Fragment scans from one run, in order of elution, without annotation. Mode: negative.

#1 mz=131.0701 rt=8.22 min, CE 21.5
113.925 (1000); 99.924 (587); 87.044 (270); 71.080 (263); 131.070 (239); 85.064 (172); 69.033 (48); 66.090 (42); 56.085 (40); 58.007 (37)

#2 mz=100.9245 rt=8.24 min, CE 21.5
100.925 (1000); 70.901 (39)

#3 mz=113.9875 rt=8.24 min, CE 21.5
68.994 (1000); 69.998 (958); 69.090 (585); 97.930 (411); 113.988 (213); 69.095 (128)

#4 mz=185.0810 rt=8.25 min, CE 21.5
156.894 (1000); 141.091 (938); 185.082 (739); 140.899 (569); 125.096 (255); 123.080 (130); 138.889 (104)

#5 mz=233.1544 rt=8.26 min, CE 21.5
233.154 (1000); 83.049 (21); 188.942 (20); 170.158 (9); 51.068 (8); 53.921 (8)

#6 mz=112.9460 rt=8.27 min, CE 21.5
68.994 (1000)

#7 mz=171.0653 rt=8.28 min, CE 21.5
127.075 (1000); 171.065 (502); 127.111 (246); 59.012 (133); 50.014 (101); 70.067 (96)

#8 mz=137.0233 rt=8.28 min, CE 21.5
137.024 (1000); 93.033 (945); 116.893 (214); 89.082 (174)

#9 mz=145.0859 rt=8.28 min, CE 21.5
115.919 (1000); 100.932 (736); 116.919 (87); 101.932 (78); 99.924 (62); 116.927 (42); 83.049 (42); 101.059 (28); 50.935 (14); 90.099 (12)

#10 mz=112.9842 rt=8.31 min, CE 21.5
68.994 (1000); 112.984 (104); 71.042 (13)

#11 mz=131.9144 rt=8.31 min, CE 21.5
115.919 (1000); 99.924 (77); 100.932 (56)

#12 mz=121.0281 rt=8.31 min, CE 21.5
121.028 (1000); 94.028 (28); 103.070 (20); 52.959 (18)

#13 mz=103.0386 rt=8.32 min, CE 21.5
57.033 (1000); 100.924 (948); 103.038 (467); 59.049 (220); 99.924 (215)

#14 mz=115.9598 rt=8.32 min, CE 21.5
99.924 (1000); 115.961 (60)

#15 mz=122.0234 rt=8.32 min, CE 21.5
69.010 (1000); 122.024 (464); 94.028 (140)

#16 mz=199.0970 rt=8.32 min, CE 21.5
199.097 (1000); 155.107 (842); 156.894 (598); 99.924 (554); 110.942 (416); 96.925 (383); 152.915 (360); 97.930 (340); 137.096 (227); 182.858 (203)

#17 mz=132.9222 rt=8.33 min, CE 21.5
115.919 (1000); 132.922 (188); 100.932 (82); 116.920 (56); 116.927 (11)

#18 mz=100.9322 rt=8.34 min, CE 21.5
100.932 (1000); 83.929 (6)

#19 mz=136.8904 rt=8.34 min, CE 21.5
136.891 (1000); 71.042 (121); 93.033 (115)

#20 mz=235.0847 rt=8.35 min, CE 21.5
145.016 (1000); 146.959 (610); 90.932 (342); 235.083 (253); 178.040 (246); 128.985 (240); 144.909 (221); 206.148 (205); 58.001 (205)

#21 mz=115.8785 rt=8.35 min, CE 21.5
99.924 (1000); 115.877 (45)

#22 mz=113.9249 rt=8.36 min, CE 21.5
113.925 (1000); 68.994 (308); 69.998 (286); 97.930 (127); 82.024 (13); 110.878 (12); 50.970 (10); 53.002 (10); 52.999 (7)

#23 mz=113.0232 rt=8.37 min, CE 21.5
68.994 (1000); 59.049 (11)

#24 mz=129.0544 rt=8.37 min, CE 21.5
99.924 (1000); 85.028 (719); 129.054 (699); 84.984 (483); 66.054 (264); 60.900 (255); 126.915 (252); 59.913 (247)

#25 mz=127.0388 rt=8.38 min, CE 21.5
69.082 (1000); 69.086 (923); 83.049 (297); 127.039 (119); 57.016 (87)

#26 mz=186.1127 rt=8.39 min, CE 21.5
186.113 (1000); 125.096 (627); 69.880 (390); 158.892 (193); 142.897 (165)

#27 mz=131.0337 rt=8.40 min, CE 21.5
113.925 (1000); 99.924 (508); 87.044 (249); 85.064 (144); 131.034 (113); 104.960 (46); 55.010 (41)

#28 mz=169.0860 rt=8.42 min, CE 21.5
125.096 (1000); 169.086 (421); 125.059 (71); 71.049 (62); 97.065 (48); 126.099 (40); 153.999 (37); 53.031 (36)

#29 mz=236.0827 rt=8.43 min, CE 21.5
178.040 (1000); 176.024 (890); 103.919 (420); 174.009 (290); 236.083 (259); 91.930 (231); 145.929 (139); 190.928 (109); 139.054 (101); 112.984 (97); 128.098 (91); 82.886 (84)

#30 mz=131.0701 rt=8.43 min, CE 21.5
113.925 (1000); 99.924 (461); 70.063 (421); 131.070 (230); 87.044 (221); 85.064 (88); 72.881 (44); 59.012 (43)

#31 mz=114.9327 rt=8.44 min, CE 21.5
114.933 (1000); 99.924 (751); 68.994 (101); 97.930 (100)

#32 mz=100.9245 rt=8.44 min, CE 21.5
100.925 (1000); 70.905 (30); 70.901 (30)

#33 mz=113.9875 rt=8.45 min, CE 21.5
68.994 (1000); 69.998 (873); 97.930 (443); 113.988 (145); 58.027 (28)

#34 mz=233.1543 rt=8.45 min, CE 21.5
233.154 (1000); 83.049 (24); 188.942 (20); 159.065 (9); 170.796 (9); 216.974 (9)

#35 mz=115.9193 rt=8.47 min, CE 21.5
115.919 (1000); 99.924 (106)

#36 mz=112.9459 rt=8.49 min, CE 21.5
68.994 (1000); 70.426 (14)

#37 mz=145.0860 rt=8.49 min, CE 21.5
115.919 (1000); 100.932 (355); 116.919 (105); 99.924 (54); 101.932 (46); 116.927 (44); 101.059 (22); 83.049 (20); 145.086 (15); 132.922 (12)

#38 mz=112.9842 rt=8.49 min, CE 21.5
68.994 (1000); 112.984 (92); 71.043 (13); 59.049 (11)

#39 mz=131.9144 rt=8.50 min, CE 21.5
115.919 (1000); 99.924 (69); 100.932 (55)

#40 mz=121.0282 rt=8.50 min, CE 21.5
121.028 (1000); 94.028 (56); 100.924 (32)

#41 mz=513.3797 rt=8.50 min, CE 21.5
513.381 (1000); 283.264 (871); 229.108 (763); 247.118 (652); 111.080 (533); 70.017 (385); 173.080 (254); 70.013 (171); 243.899 (58); 453.167 (57); 229.268 (56); 272.880 (53); 269.853 (53); 243.191 (52); 56.900 (49)

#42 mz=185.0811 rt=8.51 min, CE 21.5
141.091 (1000); 156.894 (900); 185.081 (680); 140.898 (446); 123.080 (128); 99.924 (128); 125.097 (115); 139.888 (78); 59.920 (77); 85.864 (75); 129.117 (73)

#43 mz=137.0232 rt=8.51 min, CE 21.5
137.023 (1000); 93.033 (873); 93.044 (169); 68.933 (150)

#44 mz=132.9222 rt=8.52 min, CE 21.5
115.919 (1000); 132.922 (203); 100.932 (85); 116.920 (39)

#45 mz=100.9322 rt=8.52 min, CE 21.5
100.932 (1000); 100.925 (300); 99.924 (274); 100.899 (6); 100.967 (6)

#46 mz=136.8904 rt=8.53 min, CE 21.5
136.890 (1000); 93.033 (108)

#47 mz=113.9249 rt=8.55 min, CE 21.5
113.925 (1000); 68.994 (324); 69.998 (291); 97.930 (117); 59.049 (10)

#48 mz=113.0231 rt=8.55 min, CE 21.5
68.994 (1000); 59.049 (10)

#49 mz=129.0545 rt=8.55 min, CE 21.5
85.028 (1000); 99.924 (975); 71.029 (926); 71.025 (781); 84.983 (408); 129.054 (388); 98.893 (278); 85.997 (267)

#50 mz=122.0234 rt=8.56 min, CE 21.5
122.023 (1000); 94.028 (456); 78.014 (80); 63.051 (75); 94.033 (70)

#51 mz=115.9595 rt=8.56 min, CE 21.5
99.924 (1000); 115.957 (50)

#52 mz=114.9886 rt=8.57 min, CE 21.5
99.924 (1000); 68.994 (121); 97.930 (106); 71.049 (12); 94.975 (11); 95.121 (10)

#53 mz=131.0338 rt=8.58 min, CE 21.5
113.925 (1000); 99.924 (384); 87.044 (252); 85.064 (122); 131.034 (110); 98.938 (64); 59.012 (49)

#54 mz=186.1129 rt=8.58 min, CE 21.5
186.113 (1000); 125.096 (618); 69.880 (301); 158.892 (164); 142.897 (126); 141.904 (54); 139.888 (48); 169.086 (48); 142.094 (47); 116.010 (39); 176.796 (33)

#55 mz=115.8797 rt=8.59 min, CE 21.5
99.924 (1000); 115.879 (47)

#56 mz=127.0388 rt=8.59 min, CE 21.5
83.049 (1000); 71.188 (951); 71.191 (755); 127.039 (622); 71.182 (596); 62.120 (389); 103.542 (360); 90.776 (346); 71.194 (332)

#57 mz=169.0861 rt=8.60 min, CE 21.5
125.096 (1000); 169.086 (425); 125.059 (101); 71.049 (69); 97.065 (57); 157.971 (43); 50.926 (34)

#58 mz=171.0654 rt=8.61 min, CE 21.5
127.075 (1000); 171.065 (454); 127.111 (186); 109.064 (114); 160.125 (104); 99.080 (100)

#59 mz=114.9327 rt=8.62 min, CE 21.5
114.933 (1000); 99.924 (706); 68.994 (141); 97.930 (104); 101.929 (12); 53.008 (10)

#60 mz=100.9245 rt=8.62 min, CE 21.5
100.925 (1000); 70.902 (55)

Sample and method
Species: Solanum lycopersicum
MS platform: Thermo Q Exactive Plus Orbitrap
Study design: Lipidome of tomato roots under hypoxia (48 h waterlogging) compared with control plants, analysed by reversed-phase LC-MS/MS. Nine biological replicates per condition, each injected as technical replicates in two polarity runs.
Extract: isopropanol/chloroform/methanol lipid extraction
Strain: Moneymaker
Treatment: hypoxia (48 h waterlogging)
Method: C30 reversed phase, negative mode
Material: roots
Project: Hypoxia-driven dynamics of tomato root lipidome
